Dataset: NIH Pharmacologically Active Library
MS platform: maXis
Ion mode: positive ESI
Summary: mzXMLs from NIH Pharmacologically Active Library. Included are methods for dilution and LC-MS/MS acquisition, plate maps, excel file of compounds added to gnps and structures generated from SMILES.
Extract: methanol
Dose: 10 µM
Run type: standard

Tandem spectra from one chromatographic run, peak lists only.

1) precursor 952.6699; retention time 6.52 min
[96.8676,7],
[263.8283,11],
[291.1524,8],
[293.1561,9],
[293.1903,8],
[295.1462,7],
[323.0769,8],
[333.2403,8],
[438.7029,9],
[459.2393,7],
[467.4132,9],
[495.1451,7],
[518.8638,8],
[579.5794,9],
[589.8447,8],
[619.7585,9],
[685.4358,100],
[685.6776,8],
[686.4357,78],
[687.4451,10],
[688.4441,8],
[803.6083,8]

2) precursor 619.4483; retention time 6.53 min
[164.0974,74],
[183.1211,58],
[197.0419,71],
[201.1080,72],
[229.0743,60],
[229.2701,72],
[242.0060,69],
[331.2051,71],
[333.2294,62],
[344.9607,80],
[352.7896,69],
[357.0528,71],
[376.2434,68],
[386.1483,66],
[420.2340,58],
[438.2385,74],
[457.6583,60],
[505.3388,82],
[550.4909,75],
[574.9362,100],
[576.7176,62],
[592.1769,60]

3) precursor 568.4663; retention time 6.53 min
[93.0721,21],
[98.1352,24],
[102.0945,32],
[103.0919,20],
[123.1200,30],
[162.9851,17],
[184.1757,19],
[227.2014,31],
[247.2012,31],
[255.0639,24],
[282.2725,22],
[294.8590,18],
[311.2936,26],
[312.2919,44],
[368.3549,100],
[369.3557,37],
[394.3669,20],
[417.0373,22],
[440.7019,21],
[530.7593,25],
[548.4428,19],
[568.4669,21]

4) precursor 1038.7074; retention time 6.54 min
[159.1609,22],
[179.1088,22],
[185.8921,27],
[219.1383,25],
[226.9510,24],
[288.9085,22],
[353.8895,21],
[373.0152,28],
[374.2325,37],
[374.2925,25],
[376.2470,100],
[376.3120,34],
[377.2501,79],
[377.3193,23],
[378.1529,31],
[474.9694,22],
[603.7698,22],
[667.2651,23],
[685.4313,63],
[701.4167,22],
[754.7471,27],
[853.5424,23]

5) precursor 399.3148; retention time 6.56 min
[122.0943,51],
[129.0861,52],
[138.0768,56],
[140.0695,41],
[147.0803,38],
[164.0002,64],
[174.0911,47],
[190.0420,58],
[192.9642,75],
[197.0414,37],
[212.0107,44],
[222.8866,38],
[224.1423,37],
[230.8424,36],
[278.0731,100],
[287.0267,51],
[289.9779,36],
[310.1857,42],
[337.2371,53],
[340.3657,48],
[393.4128,47],
[397.3703,48]

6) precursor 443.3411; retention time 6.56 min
[95.1066,45],
[135.0416,50],
[163.1449,45],
[190.8743,44],
[211.1567,58],
[227.9936,42],
[232.8881,40],
[245.0586,61],
[268.9015,52],
[271.1090,39],
[272.1226,42],
[311.7440,60],
[312.0568,52],
[326.8146,53],
[327.1421,44],
[331.2262,45],
[352.6627,60],
[352.6867,50],
[353.1710,100],
[353.6828,48],
[354.1845,68],
[354.6660,73]

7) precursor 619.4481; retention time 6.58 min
[216.1397,86],
[226.9517,69],
[246.8530,61],
[266.1341,57],
[280.2088,69],
[321.9177,43],
[338.1693,100],
[359.7795,82],
[362.1731,80],
[411.2883,65],
[430.2012,49],
[433.2407,76],
[445.8208,76],
[513.2150,82],
[516.2991,49],
[534.3491,43],
[537.5237,88],
[545.3177,78],
[594.4095,65],
[598.9601,55],
[604.1442,76],
[617.4344,90]

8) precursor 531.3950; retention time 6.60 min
[56.0391,59],
[123.0065,55],
[155.0643,49],
[211.0121,49],
[215.1200,54],
[217.2151,49],
[232.8941,55],
[246.2253,60],
[248.2218,57],
[259.9338,49],
[287.0368,58],
[321.9360,57],
[349.1846,100],
[367.2860,67],
[387.0005,55],
[405.2887,49],
[419.1363,55],
[452.4394,53],
[488.2592,51],
[510.0194,59],
[527.5396,51],
[529.3274,51]

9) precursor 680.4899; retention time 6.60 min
[152.0456,17],
[286.7300,15],
[327.0745,19],
[383.1422,46],
[383.8589,15],
[384.1397,26],
[391.8077,15],
[439.1973,41],
[440.0828,15],
[441.2150,19],
[477.3961,15],
[495.2615,100],
[496.2522,27],
[551.3246,35],
[551.6998,16],
[552.3427,21],
[607.3868,56],
[608.3873,15],
[609.4055,22],
[663.4133,18],
[663.4537,25],
[664.4562,40]

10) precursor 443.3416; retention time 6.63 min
[131.0828,39],
[132.0884,46],
[188.9545,43],
[192.9340,37],
[199.1229,35],
[200.0001,33],
[220.0937,44],
[223.0206,35],
[232.9217,45],
[246.0850,33],
[247.0882,40],
[266.0341,44],
[275.0692,39],
[279.0912,36],
[286.7134,35],
[297.2661,41],
[347.1669,34],
[352.6757,42],
[353.1768,100],
[353.6743,41],
[399.3012,38],
[399.3887,32]

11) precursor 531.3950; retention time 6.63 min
[134.1021,20],
[137.1733,15],
[179.0420,16],
[185.1356,24],
[187.0960,32],
[190.8965,18],
[216.0963,21],
[233.0949,17],
[249.1574,16],
[250.1731,17],
[276.1001,20],
[342.2638,27],
[363.2695,16],
[371.7627,23],
[411.1037,16],
[434.2449,28],
[445.2632,23],
[466.1012,17],
[502.3896,16],
[515.9884,17],
[529.3337,16],
[531.3885,100]

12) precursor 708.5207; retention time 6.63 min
[177.0502,33],
[182.8355,26],
[235.1322,30],
[279.7965,37],
[306.2550,32],
[376.8106,30],
[377.2355,50],
[383.1268,100],
[396.9265,33],
[421.2501,28],
[439.1527,32],
[439.2016,55],
[440.2059,56],
[495.1927,29],
[495.2615,78],
[496.2707,71],
[551.3307,38],
[595.3285,27],
[607.3951,82],
[608.3896,45],
[665.4507,28],
[687.4655,30]

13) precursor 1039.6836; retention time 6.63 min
[102.8817,6],
[159.9702,7],
[205.0844,7],
[364.9101,7],
[375.2342,7],
[376.3150,16],
[377.2315,10],
[377.3130,10],
[378.2841,8],
[378.3282,8],
[434.3403,6],
[544.7569,7],
[641.8110,7],
[645.1128,6],
[647.4251,6],
[685.4315,100],
[685.6912,6],
[686.4370,39],
[687.4342,15],
[688.4447,6],
[726.4847,6],
[860.3056,6]

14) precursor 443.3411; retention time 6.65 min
[80.8825,28],
[130.9813,25],
[147.1142,26],
[189.0338,26],
[246.0068,23],
[261.0968,32],
[261.1226,26],
[261.7050,22],
[264.0284,31],
[280.0694,24],
[281.0629,22],
[307.2868,29],
[309.1491,25],
[312.2504,23],
[331.1503,29],
[345.6517,24],
[352.6771,100],
[353.1747,49],
[353.6665,34],
[353.6980,30],
[354.1848,29],
[379.2988,25]

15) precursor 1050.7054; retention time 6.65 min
[194.1196,6],
[276.1151,8],
[388.2445,100],
[389.2507,19],
[390.2565,9],
[685.4355,10],
[686.4298,4]

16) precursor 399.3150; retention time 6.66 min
[108.0856,76],
[121.0652,84],
[162.1119,53],
[199.1649,49],
[208.0018,74],
[215.0267,69],
[226.0356,61],
[231.0845,66],
[249.0787,66],
[257.1657,66],
[258.8921,64],
[264.0478,70],
[278.0679,47],
[282.1885,51],
[284.3423,53],
[288.8979,53],
[292.9955,50],
[303.9709,70],
[309.0792,46],
[353.6793,68],
[372.1694,100],
[376.0266,54]

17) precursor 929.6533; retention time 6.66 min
[98.9768,9],
[268.1870,12],
[270.2414,11],
[389.2632,10],
[404.8323,10],
[415.9075,9],
[417.7686,14],
[434.8878,10],
[495.2430,9],
[510.1501,10],
[612.9880,9],
[648.4279,9],
[672.0952,10],
[676.9385,13],
[685.4315,100],
[686.3124,14],
[686.4456,43],
[687.4450,25],
[688.4571,11],
[698.0048,9],
[815.2886,9],
[926.5295,10]

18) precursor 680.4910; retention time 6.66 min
[171.1182,16],
[251.0553,13],
[297.2488,14],
[315.6782,13],
[327.0791,15],
[342.2190,12],
[348.1799,16],
[369.3527,12],
[383.1331,15],
[429.9709,13],
[439.2039,73],
[440.2010,37],
[495.2626,100],
[496.2661,27],
[497.2802,12],
[526.6353,12],
[551.3343,34],
[552.3298,30],
[607.3856,35],
[609.3987,26],
[663.4635,22],
[664.4893,16]

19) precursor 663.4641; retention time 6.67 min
[147.1188,4],
[251.0453,10],
[307.1081,6],
[327.0785,29],
[328.0783,6],
[383.1391,59],
[384.1437,12],
[385.1437,4],
[439.2023,59],
[440.2079,15],
[441.2095,5],
[443.2070,3],
[495.2643,100],
[496.2668,28],
[497.2674,10],
[551.3257,41],
[552.3274,33],
[553.3343,4],
[607.3907,13],
[608.3939,9]

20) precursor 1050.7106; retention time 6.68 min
[164.1046,8],
[176.0529,8],
[196.1177,11],
[221.1901,10],
[236.1706,10],
[271.8763,11],
[276.1180,14],
[320.1991,9],
[329.0670,9],
[384.1045,8],
[384.2254,12],
[387.2588,8],
[388.2437,100],
[388.3813,9],
[389.2445,14],
[392.3119,13],
[428.7580,10],
[550.4381,8],
[685.4349,34],
[686.4412,17],
[686.5527,9],
[687.4041,8]

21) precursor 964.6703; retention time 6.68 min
[302.2093,7],
[304.3008,5],
[685.4352,100],
[686.4335,57],
[687.4386,18]

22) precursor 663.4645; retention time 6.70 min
[147.1183,4],
[251.0481,7],
[307.1057,8],
[308.1094,4],
[327.0766,42],
[328.0828,14],
[363.1695,6],
[383.1388,100],
[384.1425,24],
[385.1464,4],
[386.1502,4],
[439.2035,95],
[440.2060,27],
[441.2085,5],
[495.2657,96],
[496.2682,27],
[497.2656,4],
[551.3295,31],
[552.3295,17],
[553.3340,4],
[607.3899,10],
[608.3892,5]

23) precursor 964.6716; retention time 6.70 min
[127.0342,5],
[250.8185,5],
[257.2165,7],
[293.0837,5],
[299.2042,7],
[301.1382,11],
[301.2288,5],
[301.8886,8],
[302.2051,5],
[449.3371,5],
[533.6919,5],
[564.2945,5],
[583.1962,5],
[607.4219,5],
[635.2770,5],
[636.1752,5],
[685.4363,100],
[686.4328,74],
[686.6663,5],
[687.4443,27],
[690.1912,6],
[726.4836,5]

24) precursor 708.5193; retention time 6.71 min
[248.9780,21],
[251.0487,19],
[292.9032,20],
[364.8335,18],
[366.8740,19],
[383.1297,35],
[384.1513,18],
[384.1981,23],
[416.5080,20],
[439.2090,31],
[440.1945,37],
[462.6736,20],
[495.2642,100],
[496.2665,45],
[551.3208,68],
[552.3234,36],
[553.3632,20],
[589.3840,19],
[607.3968,22],
[608.3886,36],
[609.4396,20],
[663.4573,43]

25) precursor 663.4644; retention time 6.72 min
[251.0485,5],
[307.1098,8],
[308.1092,4],
[327.0776,32],
[328.0808,8],
[363.1744,4],
[383.1423,48],
[384.1455,12],
[385.1438,5],
[439.2029,80],
[440.2066,28],
[441.2175,5],
[495.2643,100],
[495.8820,3],
[496.2708,47],
[497.2751,17],
[551.3288,60],
[552.3311,35],
[553.3382,4],
[607.3845,19],
[608.3975,9],
[663.4553,5]

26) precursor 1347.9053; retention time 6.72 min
[685.4352,100],
[686.4390,49],
[687.4424,11]

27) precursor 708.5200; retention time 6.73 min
[135.0025,28],
[196.9857,23],
[340.7813,22],
[365.0051,24],
[376.1696,26],
[376.3163,26],
[383.1429,37],
[384.1440,24],
[439.1991,87],
[495.2566,100],
[496.2617,62],
[497.2592,22],
[551.3263,87],
[551.7812,24],
[552.3328,41],
[561.5234,26],
[579.9955,22],
[607.3292,24],
[607.3920,88],
[663.4413,37],
[675.4431,27],
[682.9069,26]

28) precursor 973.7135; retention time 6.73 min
[147.8272,12],
[172.0385,17],
[271.2895,13],
[308.2072,12],
[309.1321,19],
[309.1667,13],
[309.2087,15],
[311.1261,12],
[311.2506,28],
[312.2651,16],
[313.2195,21],
[314.1772,11],
[316.8109,12],
[491.3165,12],
[497.2858,17],
[517.3591,17],
[599.1612,13],
[685.4373,100],
[686.4301,60],
[687.4453,12],
[688.4536,12],
[748.4058,13]

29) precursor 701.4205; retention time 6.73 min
[140.9638,30],
[156.9388,41],
[272.2903,28],
[294.9441,41],
[321.8899,33],
[327.0416,48],
[327.9601,38],
[353.1593,37],
[418.7863,28],
[423.1885,33],
[426.9472,46],
[457.3128,32],
[497.8141,32],
[525.8638,41],
[638.4321,31],
[682.4310,28],
[682.8913,28],
[683.4309,42],
[683.9163,40],
[699.3701,30],
[699.4781,32],
[701.4159,100]

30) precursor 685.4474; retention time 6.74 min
[107.0843,82],
[159.0651,69],
[184.0808,61],
[201.1104,65],
[310.1121,61],
[385.1313,61],
[438.2393,69],
[439.2036,67],
[441.2086,64],
[447.8325,71],
[475.5020,72],
[496.2811,100],
[498.2744,96],
[501.4082,69],
[567.2501,68],
[588.6694,81],
[644.5613,78],
[656.5619,71],
[662.5576,61],
[670.3881,69],
[682.4153,93],
[683.7024,88]

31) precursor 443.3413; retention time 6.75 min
[107.0472,31],
[116.9702,30],
[155.0370,30],
[174.9957,39],
[223.0798,37],
[228.9955,31],
[234.0620,34],
[257.0635,32],
[266.0858,42],
[311.1609,30],
[313.8067,30],
[325.1365,36],
[328.8362,29],
[329.1034,35],
[344.6643,66],
[352.6738,100],
[353.6721,33],
[354.1773,33],
[362.0752,31],
[364.3245,33],
[388.1054,34],
[404.1317,36]

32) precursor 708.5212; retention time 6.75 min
[107.9780,21],
[236.9881,22],
[268.0764,22],
[307.1080,18],
[355.0579,20],
[383.1366,34],
[439.2090,32],
[440.2016,24],
[458.2578,22],
[458.7948,21],
[495.2639,100],
[496.2639,48],
[551.3123,65],
[552.3254,77],
[579.7555,18],
[607.3777,26],
[608.4007,31],
[609.3845,19],
[612.0764,21],
[616.1850,18],
[663.4169,31],
[706.9688,20]

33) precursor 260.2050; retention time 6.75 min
[91.9463,15],
[122.0702,15],
[125.8638,17],
[130.8446,15],
[134.1181,13],
[140.0836,18],
[175.0378,17],
[177.1004,14],
[188.1131,14],
[189.1186,13],
[196.2209,17],
[201.1076,15],
[206.0658,13],
[214.1228,21],
[220.2766,16],
[228.1382,24],
[229.1428,16],
[230.1472,19],
[230.1867,17],
[244.0906,13],
[244.1700,100],
[245.1776,79]

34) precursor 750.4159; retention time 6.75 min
[274.7225,13],
[315.0631,12],
[353.8513,11],
[374.8001,11],
[387.1885,11],
[416.2808,13],
[416.7685,11],
[417.2885,11],
[433.2372,12],
[463.7962,11],
[655.3283,11],
[665.8815,13],
[685.4301,48],
[686.4352,19],
[693.3251,12],
[709.3753,100],
[710.3677,28],
[711.3809,41],
[712.3769,22],
[712.4402,11],
[713.1188,12],
[747.4207,11]

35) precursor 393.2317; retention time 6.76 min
[105.0673,25],
[115.0025,25],
[133.0691,27],
[136.9332,48],
[147.1164,100],
[148.1159,35],
[160.1111,28],
[205.0557,28],
[207.0355,21],
[243.1494,24],
[251.0040,27],
[267.1606,24],
[269.0273,27],
[278.1010,24],
[281.1095,28],
[291.1212,33],
[303.1930,46],
[305.0404,22],
[309.0440,23],
[311.0732,33],
[358.1059,27],
[386.0458,22]

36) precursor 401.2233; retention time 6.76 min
[120.9709,21],
[121.1001,22],
[132.9773,23],
[139.0303,25],
[147.1151,25],
[155.9653,29],
[175.0141,18],
[191.1384,29],
[203.0910,23],
[206.0715,27],
[210.0880,20],
[230.9241,26],
[259.0233,20],
[280.0793,30],
[303.1870,22],
[338.0966,24],
[342.7419,25],
[344.1287,23],
[344.6717,21],
[354.1808,20],
[365.1075,18],
[399.3064,100]

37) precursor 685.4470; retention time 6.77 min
[126.0380,49],
[148.1224,59],
[253.8822,37],
[265.8487,36],
[316.3891,48],
[330.6721,40],
[331.2115,35],
[339.2538,38],
[383.1517,57],
[440.2141,100],
[471.9799,38],
[497.2766,61],
[507.1556,35],
[552.2981,38],
[553.3289,35],
[559.1765,36],
[599.5453,43],
[619.0386,35],
[624.8608,36],
[683.1453,36],
[683.6160,43],
[683.9134,58]

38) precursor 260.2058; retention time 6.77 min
[87.0512,15],
[100.1205,16],
[113.0853,12],
[132.0768,14],
[140.9967,12],
[146.9137,16],
[151.0972,12],
[151.9449,12],
[157.1082,14],
[172.1114,12],
[184.1131,12],
[217.1505,16],
[228.1409,12],
[229.1465,19],
[230.1523,34],
[230.2470,15],
[231.1604,17],
[231.2477,13],
[235.1135,13],
[244.1371,14],
[244.1666,100],
[245.1713,33]

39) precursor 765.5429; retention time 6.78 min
[108.0751,12],
[164.9828,13],
[197.0972,14],
[213.9480,14],
[269.3095,17],
[310.7957,14],
[321.1364,14],
[330.8132,11],
[347.1108,12],
[390.2333,15],
[502.1882,15],
[539.1729,12],
[541.0045,14],
[592.2576,12],
[615.3500,14],
[636.3459,12],
[685.4380,59],
[685.5090,15],
[687.4418,21],
[762.4634,16],
[763.3925,13],
[765.5334,100]

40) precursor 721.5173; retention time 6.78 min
[264.1575,6],
[334.0210,6],
[371.2251,6],
[384.1279,6],
[394.2262,6],
[394.2539,7],
[439.2032,10],
[465.6967,6],
[495.2606,27],
[496.2665,9],
[511.3145,8],
[539.2792,6],
[551.3190,7],
[552.3028,12],
[553.3417,9],
[588.2684,8],
[609.4028,6],
[683.4418,6],
[685.4344,100],
[686.4557,8],
[689.4333,6],
[704.0853,6]

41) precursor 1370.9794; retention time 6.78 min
[476.2051,12],
[495.2565,26],
[495.2673,11],
[495.2827,16],
[501.1718,10],
[539.9403,11],
[551.3284,54],
[607.3892,39],
[608.3978,35],
[608.8502,11],
[610.4129,11],
[663.4509,100],
[664.4409,47],
[679.5295,11],
[685.4218,10],
[685.4653,18],
[708.5130,28],
[709.3604,11],
[709.5089,36],
[709.5583,15],
[895.4427,13],
[980.3894,11]

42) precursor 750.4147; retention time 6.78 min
[120.9162,23],
[245.0710,20],
[317.0727,17],
[334.0756,23],
[422.3245,20],
[542.8115,20],
[571.2469,22],
[577.4572,20],
[607.3729,27],
[628.0639,18],
[628.3732,18],
[684.9515,17],
[685.4245,28],
[691.4048,24],
[693.3464,42],
[694.3402,20],
[695.3482,29],
[709.3796,100],
[710.3783,64],
[711.3723,90],
[712.3214,19],
[712.3788,32]

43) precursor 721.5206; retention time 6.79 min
[163.1500,6],
[243.1215,5],
[257.2902,5],
[278.1276,5],
[301.2115,5],
[311.3085,6],
[314.9183,6],
[319.1531,6],
[439.2065,24],
[439.2378,5],
[440.2141,9],
[495.2735,14],
[496.2776,11],
[551.3281,6],
[604.4584,6],
[607.4025,8],
[608.3953,13],
[649.2136,6],
[649.3911,6],
[673.1015,5],
[685.4313,100],
[686.4470,9]

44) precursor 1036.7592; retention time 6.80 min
[158.9673,11],
[216.9279,12],
[233.2467,10],
[284.3255,9],
[315.0031,12],
[332.8583,13],
[347.8048,12],
[372.1485,10],
[373.2729,12],
[374.3026,100],
[375.3098,23],
[376.2953,27],
[377.0654,12],
[377.1664,26],
[377.2587,20],
[455.0426,12],
[657.8937,9],
[685.4380,17],
[686.4321,11],
[687.4148,14],
[1033.8135,10],
[1035.0105,10]

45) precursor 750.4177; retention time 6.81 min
[209.1400,12],
[242.1294,12],
[318.0234,13],
[335.0587,13],
[352.9160,12],
[452.4395,14],
[465.1672,14],
[521.2003,14],
[570.8621,12],
[653.3128,15],
[662.4758,15],
[685.4445,37],
[686.4342,15],
[693.3458,29],
[695.3533,16],
[701.1210,13],
[709.3854,100],
[710.3677,27],
[710.4433,20],
[711.3823,47],
[712.3835,22],
[748.4369,14]

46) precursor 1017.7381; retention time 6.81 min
[123.1169,18],
[179.1004,17],
[196.1234,13],
[251.2097,16],
[263.8925,15],
[335.3029,23],
[336.1635,14],
[339.8299,16],
[355.2839,100],
[355.3280,19],
[356.2261,18],
[356.2735,36],
[357.0108,14],
[357.2754,14],
[359.2631,15],
[376.8683,17],
[410.7484,14],
[471.8635,14],
[610.3691,14],
[685.4397,58],
[790.8000,15],
[844.5634,14]

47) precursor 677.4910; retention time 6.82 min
[210.8531,5],
[227.9515,4],
[259.1577,4],
[307.1072,6],
[310.3538,4],
[327.0743,6],
[363.1698,5],
[383.1404,35],
[384.1403,10],
[439.1989,39],
[440.2124,21],
[481.2618,7],
[495.2626,63],
[496.2636,19],
[529.2322,4],
[551.3312,31],
[551.5828,5],
[552.3195,7],
[607.3902,16],
[608.3658,7],
[663.4491,6],
[677.4813,100]

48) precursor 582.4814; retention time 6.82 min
[128.1054,19],
[159.0776,19],
[167.1064,23],
[172.1245,19],
[251.2285,18],
[252.1631,19],
[255.1555,18],
[283.0782,26],
[311.2950,59],
[312.2968,24],
[315.6744,27],
[367.2439,19],
[368.3500,100],
[369.3488,41],
[371.3555,21],
[385.1662,21],
[388.0268,22],
[394.3651,22],
[482.9784,23],
[489.2226,21],
[525.4160,20],
[579.3383,19]

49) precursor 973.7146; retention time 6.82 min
[95.0814,13],
[138.1025,15],
[194.8627,12],
[206.9867,11],
[224.2137,13],
[249.9808,11],
[251.9672,12],
[309.1383,14],
[311.2535,100],
[312.1729,11],
[313.2177,16],
[313.2673,13],
[315.2299,16],
[401.2399,11],
[492.3223,14],
[574.6961,11],
[575.2211,11],
[682.4380,11],
[685.4359,73],
[686.4393,35],
[687.4358,13],
[721.3536,11]

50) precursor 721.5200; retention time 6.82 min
[327.0699,5],
[332.1975,7],
[346.1733,5],
[348.1833,5],
[383.1494,11],
[416.1628,6],
[439.2073,15],
[440.1971,5],
[459.8311,6],
[483.7748,5],
[491.2409,5],
[495.2637,18],
[530.4279,6],
[551.3195,7],
[579.3096,6],
[604.0812,6],
[607.4072,5],
[663.4498,8],
[682.4192,5],
[685.4335,100],
[686.4374,7],
[703.4307,6]

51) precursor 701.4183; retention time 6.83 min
[132.0905,24],
[147.1092,20],
[184.8831,22],
[200.9833,18],
[259.1674,18],
[277.1457,25],
[281.1460,18],
[297.8219,24],
[356.1799,18],
[365.7921,18],
[413.2527,23],
[439.2146,20],
[541.6065,18],
[544.1849,19],
[635.4376,19],
[677.5283,22],
[682.4272,22],
[682.4550,28],
[682.9398,100],
[683.3898,27],
[692.4358,24],
[697.4679,22]

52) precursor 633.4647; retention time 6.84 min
[175.1088,25],
[224.9325,26],
[241.1300,26],
[253.0678,27],
[258.1239,29],
[287.1345,25],
[297.0702,24],
[304.2065,25],
[333.8828,41],
[344.8230,32],
[351.7315,33],
[379.8141,29],
[380.0158,27],
[419.4989,32],
[430.6807,29],
[437.2398,100],
[448.4601,31],
[466.9646,26],
[470.8780,25],
[487.1778,25],
[598.0842,27],
[629.9108,29]

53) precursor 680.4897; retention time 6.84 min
[174.8219,9],
[194.1687,10],
[307.1099,12],
[311.2591,8],
[327.0743,32],
[383.1444,44],
[384.1309,12],
[439.1980,80],
[440.1998,26],
[495.2656,100],
[496.2635,49],
[550.0040,12],
[551.3258,51],
[552.3348,22],
[553.3386,10],
[560.6270,9],
[607.3835,34],
[608.3855,11],
[609.4069,11],
[663.4567,13],
[677.4808,58],
[678.4880,39]

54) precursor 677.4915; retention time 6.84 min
[110.0330,13],
[184.8890,11],
[245.0710,9],
[327.0808,32],
[362.9656,10],
[363.1744,10],
[383.1418,31],
[384.1381,15],
[438.5308,12],
[439.2050,81],
[440.2052,24],
[495.2620,100],
[496.2703,28],
[499.3001,10],
[530.5058,10],
[551.3234,49],
[607.3823,37],
[608.3989,38],
[643.0208,12],
[663.4520,24],
[664.4559,11],
[674.3719,13]

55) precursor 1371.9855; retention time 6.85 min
[309.1139,9],
[374.3030,10],
[385.2756,12],
[466.5604,12],
[495.2646,16],
[496.2581,17],
[551.3259,38],
[552.3291,18],
[554.3300,9],
[607.3883,35],
[608.3933,33],
[608.4440,10],
[609.3945,15],
[610.4178,17],
[618.7712,9],
[640.3386,11],
[663.4553,100],
[664.4599,27],
[665.4602,10],
[666.4638,14],
[708.5181,18],
[778.5953,9]

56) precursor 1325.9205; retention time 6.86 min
[294.8582,16],
[359.9384,16],
[362.0864,17],
[418.2565,16],
[427.1811,17],
[439.2003,18],
[440.1953,16],
[495.2649,90],
[496.2659,43],
[497.2741,23],
[525.8129,15],
[530.2858,15],
[551.3259,100],
[552.3215,43],
[553.3698,17],
[598.5662,15],
[607.3848,60],
[608.3897,51],
[663.4532,72],
[664.4548,51],
[665.4558,18],
[685.4120,16]

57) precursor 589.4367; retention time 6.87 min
[107.0802,77],
[140.1237,88],
[180.1006,85],
[191.1439,98],
[210.0624,71],
[230.9120,83],
[242.9942,100],
[267.8321,75],
[317.2218,94],
[334.2104,98],
[393.2040,98],
[402.2214,79],
[409.6720,79],
[443.2283,81],
[464.7011,77],
[481.2464,83],
[491.4574,79],
[495.3921,79],
[503.3130,77],
[509.3276,100],
[580.0287,94],
[584.0477,73]

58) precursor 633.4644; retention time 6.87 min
[117.0864,78],
[185.1030,71],
[208.1080,59],
[223.1245,83],
[237.1168,92],
[252.8907,61],
[304.1963,68],
[304.8562,80],
[322.7758,58],
[336.1161,58],
[389.2591,58],
[407.1943,59],
[437.2571,66],
[503.3041,64],
[512.0172,66],
[523.1013,68],
[556.3143,61],
[585.4434,66],
[588.0033,75],
[590.8639,59],
[620.3370,100],
[631.3756,59]

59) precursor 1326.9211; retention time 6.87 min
[226.9431,14],
[236.0240,15],
[288.8775,15],
[440.1894,14],
[466.7456,14],
[495.2645,66],
[496.2661,30],
[497.2610,18],
[551.3262,97],
[552.3331,32],
[552.9395,14],
[553.3339,19],
[576.8885,13],
[607.3903,97],
[608.3836,28],
[609.3981,15],
[663.4493,100],
[664.4493,37],
[665.4459,28],
[685.4365,26],
[687.4487,20],
[702.4601,13]

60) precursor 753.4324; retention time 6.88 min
[91.9635,18],
[139.0726,17],
[315.0490,16],
[335.0696,18],
[402.1895,16],
[420.2046,16],
[423.2608,16],
[426.2522,19],
[487.1715,19],
[653.2998,16],
[685.4311,86],
[686.4328,56],
[687.4374,19],
[693.3337,21],
[695.2205,17],
[695.3441,25],
[709.3771,53],
[710.3882,77],
[711.3791,100],
[712.3823,46],
[713.3809,21],
[751.4871,22]

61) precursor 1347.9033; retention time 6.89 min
[685.4356,100],
[686.4384,46],
[687.4430,11]

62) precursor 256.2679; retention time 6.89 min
[97.0713,84],
[102.0948,45],
[109.1039,52],
[114.1184,40],
[121.1045,65],
[142.0741,46],
[144.1384,48],
[156.0821,100],
[158.1502,44],
[160.0003,41],
[171.1025,55],
[173.1680,54],
[176.8594,45],
[183.0965,48],
[184.1213,45],
[192.9228,48],
[197.1113,55],
[201.9637,44],
[202.8727,52],
[211.1162,52],
[228.2251,45],
[240.1267,65]

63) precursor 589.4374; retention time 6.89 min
[142.1358,63],
[156.8913,94],
[163.1118,93],
[187.9243,67],
[218.1549,81],
[236.8625,93],
[249.2388,63],
[334.2249,61],
[339.0818,85],
[385.1742,94],
[393.1997,89],
[402.2613,63],
[412.7555,70],
[443.2785,63],
[446.3596,69],
[460.3138,70],
[499.3914,78],
[513.6893,63],
[518.3506,74],
[522.9009,100],
[553.8056,63],
[586.1900,69]
